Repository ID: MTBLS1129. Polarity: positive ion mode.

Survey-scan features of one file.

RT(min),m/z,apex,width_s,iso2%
7.21,893.557,5.0e3,5,-
7.21,632.431,4.9e3,5,-
7.21,422.727,3.2e3,2,-
7.22,735.418,1.2e4,3,-
7.22,244.651,6.2e3,4,-
7.22,283.137,5.0e3,6,-
7.22,889.524,4.6e3,5,-
7.22,741.529,4.4e3,6,-
7.22,768.575,4.4e3,5,-
7.22,561.251,3.0e3,3,-
7.22,565.265,2.9e3,6,-
7.22,448.318,2.3e4,3,-
7.22,931.647,1.7e4,2,14
7.22,392.291,1.5e4,3,-
7.22,502.259,1.1e4,4,-
7.22,261.646,8.9e3,4,-
7.22,798.535,7.4e3,3,-
7.22,567.273,7.1e3,4,-
7.22,953.620,6.6e3,3,30
7.22,470.619,5.8e3,2,-
7.22,463.260,5.7e3,5,-
7.22,513.263,5.4e3,3,-
7.22,504.776,5.3e3,3,-
7.22,926.551,4.6e3,3,-
7.22,603.923,4.1e3,5,-
7.22,496.287,3.8e3,2,-
7.22,563.276,3.4e3,4,-
7.23,484.251,1.8e4,4,-
7.23,477.313,1.4e4,3,-
7.23,282.140,7.7e3,3,-
7.23,987.567,6.6e3,3,40
7.23,423.283,5.6e3,4,-
7.23,469.111,4.8e3,2,-
7.23,975.607,4.5e3,3,-
7.23,450.327,4.2e3,2,-
7.23,736.937,4.1e3,3,-
7.23,479.244,3.8e3,4,-
7.23,991.578,3.8e3,3,-
7.23,716.595,3.7e3,3,-
7.23,507.239,3.7e3,5,-
7.23,666.486,3.6e3,4,-
7.23,525.258,3.4e3,3,-
7.23,632.926,3.3e3,4,-
7.23,833.584,2.9e3,7,-
7.24,253.652,1.2e4,4,-
7.24,534.305,9.6e3,4,-
7.24,388.392,8.8e3,3,-
7.24,265.166,8.7e3,4,-
7.24,271.616,4.8e3,3,-
7.24,744.586,3.9e3,7,-
7.24,604.202,3.1e3,5,-
7.24,632.934,3.1e3,2,-
7.24,470.343,2.9e3,3,-
7.24,868.543,7.1e3,6,-
7.24,274.168,4.8e3,3,-
7.24,294.619,3.1e3,4,-
7.25,273.663,6.2e3,3,-
7.25,865.526,3.7e3,6,-
7.25,829.550,6.3e3,7,-
7.25,733.395,3.9e3,3,-
7.25,379.283,2.8e3,3,-
7.26,733.403,3.6e3,3,-
7.26,445.121,4.7e3,3,30
7.27,485.111,1.7e4,3,22
7.27,282.277,3.9e3,3,-
7.27,104.107,8.2e3,5,-
7.27,496.339,6.6e3,4,-
7.27,374.299,3.3e3,4,-
7.28,279.229,1.6e4,4,-
7.29,538.388,4.3e3,2,-
7.30,371.765,7.1e3,17,-
7.30,751.411,7.9e3,3,-
7.30,217.104,5.2e3,3,-
7.31,530.293,2.8e3,3,-
7.32,514.326,1.6e4,4,-
7.32,125.082,6.4e3,4,-
7.32,265.650,5.3e3,4,-
7.32,340.394,6.8e3,4,-
7.32,534.354,5.5e3,2,-
7.32,768.565,3.0e3,3,-
7.33,337.271,6.3e3,3,-
7.33,377.264,5.3e3,3,-
7.33,382.441,4.8e3,3,-
7.33,355.283,3.9e3,8,-
7.33,439.235,3.5e3,3,-
7.33,263.237,6.1e3,3,-
7.34,279.233,2.1e4,2,-
7.34,317.177,5.8e3,3,-
7.35,245.227,2.8e3,2,-
7.35,335.152,4.8e3,4,-
7.35,412.778,4.4e3,18,-
7.35,167.986,3.0e3,59,-
7.36,143.958,5.7e3,31,-
7.36,538.342,3.4e3,4,-
7.36,504.343,3.3e3,15,-
7.36,344.259,3.8e3,3,-
7.37,326.304,3.4e3,4,-
7.37,371.764,6.7e3,8,-
7.38,410.762,4.1e3,13,-
7.39,428.334,4.7e3,29,-
7.39,478.326,9.4e3,21,-
7.39,215.092,4.2e3,117,-
7.39,186.981,3.2e3,20,-
7.40,184.984,7.8e3,19,-
7.40,217.104,5.8e3,6,-
7.40,494.317,4.4e3,4,-
7.40,751.395,2.8e3,2,-
7.41,735.417,1.7e4,2,9
7.41,496.339,1.2e4,4,-
7.41,407.259,4.2e3,8,-
7.41,472.362,4.0e3,18,-
7.41,400.770,3.0e3,18,-
7.41,229.139,4.8e3,20,-
7.41,445.335,2.7e3,11,-
7.42,514.325,9.3e3,4,-
7.42,515.351,2.9e3,5,-
7.43,125.083,7.5e3,13,-
7.43,337.104,3.2e3,20,-
7.43,538.385,1.1e4,3,-
7.43,560.372,4.8e3,2,-
7.43,182.961,3.6e3,92,-
7.44,546.484,1.3e4,17,-
7.44,578.515,3.0e3,6,-
7.46,338.339,4.1e3,13,-
7.46,280.095,3.0e3,4,-
7.46,723.499,2.8e3,21,-
7.46,115.053,2.8e3,3,-
7.46,351.217,1.7e4,3,15
7.46,518.360,1.7e4,4,6
7.46,752.520,1.4e4,12,-
7.46,293.226,9.2e3,3,-
7.46,731.539,6.0e3,7,-
7.46,383.164,5.2e3,2,-
7.46,247.167,4.2e3,5,-
7.46,259.166,3.6e3,3,-
7.46,717.416,3.4e3,2,-
7.46,269.227,3.3e3,3,-
7.46,196.311,3.1e3,9,-
7.46,833.582,3.1e3,3,-
7.46,128.061,3.0e3,3,-
7.46,540.341,2.9e3,3,-
7.46,453.155,2.8e3,4,-
7.47,435.180,6.6e3,4,-
7.47,744.589,6.1e3,8,-
7.47,372.275,3.5e3,3,-
7.47,410.763,3.2e3,2,-
7.48,480.345,2.2e4,4,-
7.48,305.245,1.3e4,3,-
7.48,396.455,6.0e3,3,-
7.48,502.328,5.6e3,8,-
7.48,833.593,3.7e3,3,-
7.49,679.418,3.6e3,3,-
7.50,217.101,5.0e3,3,-
7.50,133.063,3.7e3,64,-
7.51,234.040,6.1e3,18,-
7.52,256.263,1.2e4,4,-
7.52,125.085,7.9e3,8,-
7.52,371.766,4.9e3,13,-
7.52,451.301,3.8e3,3,-
7.52,445.338,3.2e3,3,-
7.52,626.392,2.8e3,12,-
7.52,343.285,1.7e4,18,-
7.52,867.540,9.2e3,10,-
7.52,812.547,3.0e3,12,-
7.53,378.298,4.3e3,8,-
7.53,149.081,4.2e3,20,-
7.54,665.465,5.9e3,54,-
7.54,372.269,2.8e3,4,-
7.54,237.219,1.9e4,3,-
7.54,311.150,7.0e3,2,40
7.54,352.178,6.8e3,3,-
7.54,219.210,6.6e3,3,-
7.54,310.312,3.5e3,7,-
7.55,142.984,3.6e3,2,-
7.55,238.225,3.3e3,3,-
7.55,280.098,2.9e3,2,-
7.55,735.676,1.3e4,2,-
7.55,796.542,7.7e3,2,-
7.55,755.492,3.7e3,1,-
7.56,368.198,1.9e4,2,-
7.56,721.185,1.2e4,2,-
7.56,753.359,5.7e3,3,-
7.56,325.137,5.6e3,3,-
7.56,378.181,5.5e3,3,-
7.56,804.399,5.3e3,3,-
7.56,455.181,1.8e4,2,-
7.56,377.184,1.1e4,3,-
7.56,714.737,1.1e4,2,-
7.56,159.076,1.1e4,2,-
7.56,473.414,7.5e3,2,-
7.56,529.256,4.4e3,2,-
7.56,360.710,3.1e3,3,-
7.56,626.400,2.8e3,4,-
7.58,484.438,1.3e4,3,-
7.58,703.844,8.0e3,3,-
7.58,757.381,3.7e3,3,-
7.58,118.064,2.2e4,31,-
7.58,733.381,1.7e4,3,-
7.58,359.165,1.4e4,3,-
7.58,833.588,1.0e4,5,-
7.58,217.158,9.4e3,3,-
7.58,627.533,9.3e3,32,-
7.58,245.224,9.0e3,2,-
7.58,724.517,8.8e3,4,-
7.58,510.450,8.6e3,3,-
7.58,115.053,8.2e3,3,-
7.58,770.608,8.1e3,7,-
7.58,506.492,7.7e3,22,-
7.58,740.554,6.1e3,3,-
7.58,185.130,6.1e3,2,-
7.58,171.116,5.9e3,3,-
7.58,365.163,5.9e3,3,-
7.58,745.594,5.2e3,27,-
7.58,191.179,5.0e3,3,-
7.58,346.271,4.7e3,3,-
7.58,121.099,4.6e3,3,-
7.58,575.505,4.4e3,16,-
7.58,594.483,4.3e3,7,-
7.58,816.587,4.1e3,3,-
7.58,145.100,4.0e3,3,-
7.58,161.095,4.0e3,3,-
7.58,793.559,4.0e3,3,-
7.58,814.566,4.0e3,3,-
7.58,193.120,3.8e3,3,-
7.58,167.105,3.6e3,3,-
7.58,163.147,3.6e3,2,-
7.58,813.552,3.4e3,5,-
7.58,757.373,3.3e3,4,-
7.58,119.084,3.2e3,3,-
7.58,625.519,3.1e3,8,-
7.58,263.198,3.1e3,3,-
7.58,616.465,2.8e3,3,-
7.59,766.571,2.0e4,3,-
7.59,850.553,1.7e4,3,-
7.59,207.136,1.6e4,3,-
7.59,669.417,1.5e4,5,-
7.59,687.389,1.2e4,3,46
7.59,605.550,1.2e4,18,-
7.59,790.559,1.2e4,4,-
7.59,603.534,1.1e4,19,-
7.59,583.323,1.0e4,11,-
7.59,128.061,8.9e3,3,-
7.59,728.561,8.8e3,3,-
7.59,223.167,8.2e3,3,-
7.59,203.178,8.2e3,3,-
7.59,577.520,8.0e3,14,-
7.59,249.185,7.3e3,3,-
7.59,131.084,6.9e3,3,-
7.59,565.312,6.4e3,12,-
7.59,802.535,5.8e3,3,-
7.59,725.830,5.6e3,2,-
7.59,209.152,5.6e3,3,-
7.59,177.162,5.5e3,3,-
7.59,135.116,5.5e3,3,-
7.59,171.118,5.4e3,3,-
7.59,175.146,5.2e3,3,-
7.59,855.575,5.0e3,3,-
7.59,261.130,4.8e3,31,-
7.59,872.537,4.6e3,3,-
7.59,91.053,4.6e3,3,-
7.59,338.341,4.6e3,16,-
7.59,675.435,4.6e3,3,-
7.59,189.125,4.5e3,3,-
7.59,876.570,4.4e3,3,33
7.59,105.069,4.3e3,3,-
7.59,835.600,4.3e3,6,-
7.59,755.371,4.3e3,3,-
7.59,601.517,4.3e3,17,-
7.59,417.198,4.1e3,4,-
7.59,147.115,4.0e3,3,-
7.59,599.502,4.0e3,15,-
7.59,764.542,4.0e3,5,-
7.59,151.146,4.0e3,3,-
7.59,358.164,3.9e3,3,-
7.59,137.131,3.8e3,3,-
7.59,129.068,3.8e3,3,-
7.59,133.101,3.7e3,2,-
7.59,149.092,3.4e3,2,-
7.59,848.541,3.3e3,3,-
7.59,218.151,3.3e3,18,-
7.59,702.541,3.2e3,8,-
7.59,609.491,3.1e3,2,-
7.59,745.480,3.0e3,3,-
7.59,157.100,2.9e3,3,-
7.59,437.300,2.9e3,14,-
7.59,173.131,2.9e3,3,-
7.59,795.594,2.8e3,2,-
7.59,213.164,2.8e3,3,-
7.59,746.595,1.5e4,40,-
7.59,341.303,1.2e4,13,-
7.59,112.999,1.0e4,11,-
7.59,413.266,9.1e3,44,-
7.59,772.610,6.9e3,43,-
7.59,767.571,6.6e3,3,-
7.59,411.178,6.3e3,5,-
7.59,774.543,6.1e3,40,32
7.59,485.198,5.7e3,4,-
7.59,633.521,5.6e3,3,-
7.59,271.279,5.3e3,4,-
7.59,813.686,4.5e3,6,-
7.59,537.217,3.8e3,4,-
7.59,117.069,3.2e3,3,-
7.59,629.548,2.8e3,29,-
7.59,243.210,2.8e3,2,-
7.60,760.868,1.9e4,9,-
7.60,744.589,1.2e4,11,-
7.60,718.572,4.8e3,26,-
7.60,463.214,1.5e4,9,-
7.60,502.329,8.3e3,4,-
7.60,232.110,5.0e3,7,-
7.60,624.318,3.8e3,13,-
7.61,410.470,4.1e3,3,-
7.62,623.315,1.5e4,14,-
7.62,425.286,8.1e3,3,-
7.62,544.374,3.6e3,3,-
7.65,471.330,4.1e3,66,-
7.65,149.081,3.3e3,3,-
7.65,125.085,7.4e3,6,-
7.65,383.276,3.6e3,43,-
7.65,174.126,2.8e3,3,-
7.66,387.181,1.3e4,4,35
7.66,369.208,1.0e4,2,-
7.66,665.470,5.6e3,5,-
7.66,229.142,4.8e3,5,-
7.66,217.107,4.3e3,2,-
7.66,133.063,3.4e3,4,-
7.66,375.226,1.1e4,3,-
7.66,376.319,9.5e3,4,-
7.66,506.360,5.0e3,5,-
7.66,115.965,2.8e3,2,-
7.67,522.211,5.5e3,10,-
7.68,437.195,4.9e3,22,-
7.68,407.459,3.2e3,8,-
7.68,447.465,7.5e3,4,-
7.68,749.524,6.7e3,35,-
7.68,360.219,5.4e3,4,-
7.68,161.132,5.1e3,3,-
7.68,147.115,3.8e3,3,-
7.68,813.556,3.8e3,5,-
7.68,303.217,3.5e3,3,-
7.68,119.084,2.8e3,2,-
7.69,854.564,1.4e4,3,-
7.69,546.485,1.3e4,11,-
7.69,725.830,1.3e4,2,-
7.69,325.210,1.2e4,3,-
7.69,794.590,1.2e4,3,-
7.69,723.495,1.2e4,4,-
7.69,361.233,1.0e4,47,-
7.69,792.584,1.0e4,3,-
7.69,537.215,1.0e4,2,-
7.69,812.563,9.7e3,3,-
7.69,767.571,9.5e3,3,-
7.69,740.552,7.9e3,3,-
7.69,485.205,6.5e3,3,-
7.69,344.241,6.1e3,4,22
7.69,175.147,6.0e3,3,-
7.69,301.075,5.8e3,23,-
7.69,848.540,5.7e3,3,-
7.69,639.388,5.6e3,3,53
7.69,872.538,5.6e3,3,-
7.69,802.536,5.6e3,3,-
7.69,707.378,5.1e3,3,-
7.69,341.160,5.0e3,3,-
7.69,189.162,4.9e3,3,-
7.69,409.261,4.7e3,11,-
7.69,783.074,4.7e3,2,-
7.69,814.569,4.5e3,4,-
7.69,193.158,4.1e3,3,-
7.69,179.141,3.9e3,4,-
7.69,149.130,3.8e3,2,-
7.69,207.173,3.7e3,3,-
7.69,163.147,3.7e3,3,-
7.69,105.068,2.8e3,3,-
7.69,798.539,1.9e4,32,-
7.69,495.245,1.5e4,3,-
7.69,666.482,9.9e3,3,-
7.69,335.164,9.7e3,4,-
7.69,728.565,9.7e3,3,-
7.69,846.528,7.8e3,3,-
7.69,796.516,6.9e3,36,-
7.69,876.571,6.1e3,3,34
7.69,824.554,5.5e3,21,-
7.69,707.371,5.2e3,3,-
7.69,793.557,5.1e3,3,-
7.69,814.562,4.8e3,3,-
7.69,217.101,4.0e3,2,-
7.69,808.873,4.0e3,2,-
7.69,835.667,3.9e3,2,-
7.69,745.480,3.9e3,4,-
7.69,393.198,3.6e3,4,-
7.69,425.213,3.1e3,4,-
7.70,812.551,9.8e3,4,-
7.70,221.227,2.9e3,3,-
7.70,538.343,5.7e3,26,-
7.70,865.516,3.2e3,7,-
7.70,796.624,3.1e3,12,-
7.71,670.427,2.9e3,3,-
7.72,357.297,3.6e3,3,-
7.72,218.151,3.0e3,17,-
7.72,716.545,3.0e3,3,-
